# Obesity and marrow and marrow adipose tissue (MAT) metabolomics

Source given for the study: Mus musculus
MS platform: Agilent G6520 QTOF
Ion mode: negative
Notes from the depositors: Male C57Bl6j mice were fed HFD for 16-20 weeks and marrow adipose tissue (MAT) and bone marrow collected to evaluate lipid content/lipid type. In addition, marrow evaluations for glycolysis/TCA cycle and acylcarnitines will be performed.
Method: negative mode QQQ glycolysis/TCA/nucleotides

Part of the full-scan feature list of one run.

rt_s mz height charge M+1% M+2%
690 516.282 8.3e2 - - -
690 699.356 8.1e2 - - -
693 250.047 1.2e3 - - -
693 528.279 8.5e2 - - -
694 330.926 1.5e3 - - -
694 445.229 1.3e3 - - -
694 212.930 1.2e3 - - -
694 253.016 1.2e3 - - -
694 463.269 1.2e3 - - -
695 544.291 7.8e2 - - -
696 505.281 7.8e2 - - -
697 421.225 9.1e2 - - -
697 277.058 8.8e2 - - -
697 289.087 8.0e2 - - -
698 317.096 1.8e3 - - -
698 380.907 7.9e2 - - -
699 250.039 1.4e3 - - -
699 263.057 1.1e3 - - -
699 545.293 1.0e3 1 50 -
699 136.934 8.0e2 - - -
700 132.874 8.4e2 - - -
700 557.308 8.0e2 - - -
701 360.145 1.3e3 - - -
701 372.139 1.1e3 1 36 -
701 474.241 9.6e2 - - -
701 177.040 9.4e2 - - -
701 332.919 9.3e2 - - -
701 505.274 8.7e2 - - -
701 484.236 8.5e2 - - -
701 460.236 8.1e2 - - -
702 257.928 1.1e3 - - -
703 445.234 9.6e2 - - -
704 530.297 1.1e3 - - -
704 473.253 9.5e2 - - -
704 391.126 8.2e2 - - -
705 285.102 1.0e3 - - -
706 514.287 9.6e2 - - -
706 319.092 8.9e2 - - -
707 317.097 1.6e3 - - -
707 423.095 7.9e2 - - -
708 326.027 1.7e3 - - -
708 325.185 8.2e2 - - -
709 253.016 1.6e3 - - -
709 446.237 1.1e3 - - -
710 330.978 1.2e3 - - -
710 471.263 8.9e2 - - -
710 473.260 8.8e2 - - -
711 517.279 1.4e3 - - -
711 297.033 8.5e2 - - -
711 433.298 8.5e2 - - -
713 504.271 1.1e3 - - -
713 374.147 9.7e2 - - -
713 664.344 9.2e2 - - -
714 462.264 9.5e2 - - -
714 528.276 8.5e2 - - -
715 328.019 9.4e2 - - -
715 311.172 8.6e2 - - -
715 306.064 8.0e2 - - -
716 259.925 1.1e3 - - -
717 530.307 8.4e2 - - -
717 541.294 7.9e2 - - -
718 500.255 1.1e3 - - -
718 319.096 9.3e2 - - -
719 263.058 1.0e3 - - -
720 358.161 9.6e2 - - -
720 275.109 9.4e2 - - -
720 377.090 8.2e2 - - -
721 313.911 1.2e3 - - -
721 365.891 1.1e3 - - -
721 193.057 1.0e3 - - -
721 289.092 9.7e2 - - -
721 671.340 8.4e2 - - -
721 538.960 8.0e2 - - -
721 235.926 7.9e2 - - -
721 257.931 1.3e3 - - -
721 195.036 1.3e3 - - -
721 727.363 1.0e3 - - -
721 516.274 9.9e2 - - -
721 545.289 9.3e2 - - -
721 285.098 8.7e2 - - -
721 433.294 8.7e2 - - -
721 359.108 8.6e2 - - -
721 319.093 8.6e2 - - -
722 513.297 1.8e3 - - -
722 543.293 1.1e3 - - -
722 209.066 1.0e3 - - -
722 374.143 9.7e2 - - -
722 664.347 8.1e2 - - -
723 531.293 1.2e3 - - -
723 471.257 1.2e3 - - -
723 527.280 1.1e3 - - -
723 177.041 1.1e3 - - -
723 348.092 8.0e2 - - -
724 415.181 1.1e3 - - -
724 421.226 7.9e2 - - -
724 291.103 7.8e2 - - -
725 330.923 1.8e3 - - -
725 390.131 1.4e3 - - -
725 290.077 1.1e3 - - -
725 275.056 1.0e3 - - -
